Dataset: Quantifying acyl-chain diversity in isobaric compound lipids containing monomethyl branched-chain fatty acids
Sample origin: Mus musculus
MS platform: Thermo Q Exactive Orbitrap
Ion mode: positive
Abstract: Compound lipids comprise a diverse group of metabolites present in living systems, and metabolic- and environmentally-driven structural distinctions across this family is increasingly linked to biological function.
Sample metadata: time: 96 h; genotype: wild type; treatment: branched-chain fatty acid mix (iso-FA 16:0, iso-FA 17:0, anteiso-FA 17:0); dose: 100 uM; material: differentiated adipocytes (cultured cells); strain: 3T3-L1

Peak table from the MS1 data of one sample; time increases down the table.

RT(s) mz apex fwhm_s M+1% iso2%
1168 1456.0324 9.4e5 5 77 66
1168 599.5021 7.6e5 8 43 -
1168 1532.1529 5.9e5 7 - -
1168 1430.0209 5.7e5 5 82 -
1168 1480.0340 4.9e5 5 70 106
1168 824.5754 4.6e5 5 75 -
1168 1451.1497 4.0e5 5 109 -
1168 841.6431 3.9e5 3 - -
1168 803.6243 3.4e5 8 82 -
1169 762.5040 1.1e6 7 53 -
1169 1513.1011 8.2e5 9 - -
1169 717.5565 5.2e5 6 - -
1170 1542.1456 1.6e6 9 85 -
1170 842.6244 1.4e6 7 54 18
1170 1537.1010 3.1e5 5 - -
1170 868.6386 9.0e5 8 59 -
1170 668.6170 6.8e5 9 38 -
1170 1524.0973 4.2e5 10 79 56
1171 603.5335 1.8e6 9 42 11
1171 1512.0971 1.1e6 7 - -
1171 818.5644 9.1e5 8 43 -
1171 788.5183 9.0e5 7 52 -
1171 625.5175 6.1e5 8 - -
1171 727.5714 5.6e5 8 - -
1171 1506.0516 4.1e5 6 70 81
1171 800.5192 4.1e5 5 - -
1171 1460.0626 3.6e5 8 107 -
1171 1534.0779 3.2e5 8 - -
1171 371.3147 3.2e5 5 - -
1172 1466.1147 3.5e6 8 89 51
1172 792.5524 3.0e6 7 54 -
1172 540.5343 2.5e6 6 40 8
1172 1440.0986 1.1e6 5 86 44
1172 686.5116 7.5e5 7 42 -
1173 834.6001 2.4e6 8 47 -
1173 836.5409 4.7e5 16 - -
1173 730.5722 4.4e5 5 - -
1174 690.5419 2.7e6 6 51 -
1174 830.5673 8.3e5 5 - -
1174 1528.1281 5.5e5 6 68 -
1175 909.5477 6.1e5 6 - -
1176 887.5626 2.7e6 7 53 24
1176 904.5893 1.9e6 6 50 23
1176 1554.1453 1.7e6 6 99 73
1176 1530.1467 1.3e6 11 88 -
1176 784.5239 7.8e5 19 53 -
1176 739.5734 4.7e5 8 41 -
1176 1580.1575 3.6e5 13 109 66
1176 433.3306 3.0e5 26 - -
1176 610.6233 1.7e6 8 44 -
1176 596.6087 1.1e6 8 57 -
1176 568.4931 9.5e5 5 40 -
1176 1515.1141 4.7e5 3 - -
1176 582.5920 4.1e5 7 - -
1177 1464.1465 8.2e5 6 47 -
1177 1483.0884 3.5e5 7 - -
1177 837.5444 3.3e5 18 - -
1178 794.5645 2.5e6 10 - -
1178 1462.1235 1.3e6 5 - -
1178 1532.1551 6.2e5 9 - -
1178 620.6446 3.7e5 6 - -
1179 743.5402 2.1e6 14 30 -
1179 1512.1364 1.5e6 5 94 71
1179 1544.1612 1.4e6 8 80 33
1179 1480.1307 1.1e6 7 101 47
1179 1488.1299 4.4e5 6 120 -
1180 1538.1530 7.7e5 6 132 -
1180 1558.1640 3.0e5 9 - -
1181 513.5363 3.5e6 8 38 9
1181 531.5468 1.9e6 8 33 9
1181 800.5764 8.8e5 6 62 -
1181 610.1830 8.3e5 14 61 49
1182 804.5890 8.4e5 7 50 -
1182 788.5561 6.8e5 9 60 -
1182 1568.1618 5.3e5 13 112 -
1182 692.5577 2.5e6 7 46 11
1182 728.5217 1.6e6 10 53 -
1182 818.5653 9.6e5 8 38 -
1182 1495.0843 5.9e5 3 - -
1182 1521.1017 5.0e5 4 - -
1182 553.5289 3.9e5 5 33 -
1182 1450.0843 3.7e5 5 91 -
1182 804.5503 3.6e5 15 - -
1183 506.4924 2.0e6 8 46 -
1183 818.6047 1.6e6 8 47 -
1183 770.5088 1.3e6 7 61 -
1183 524.5030 1.1e6 8 30 -
1183 1146.3256 7.5e5 6 109 -
1183 814.5729 5.2e5 7 44 -
1183 826.5945 5.2e5 8 61 -
1183 800.5189 3.4e5 4 51 -
1183 1453.0416 3.3e5 6 - -
1183 805.6415 3.0e5 7 - -
1184 780.6100 1.8e6 6 50 15
1184 465.3761 1.3e6 13 16 -
1184 493.4074 1.1e6 8 - -
1184 429.2395 4.1e5 9 - -
1185 413.2654 2.8e6 8 29 -
1185 450.3570 2.5e6 10 32 -
1185 435.3212 3.8e5 9 - -
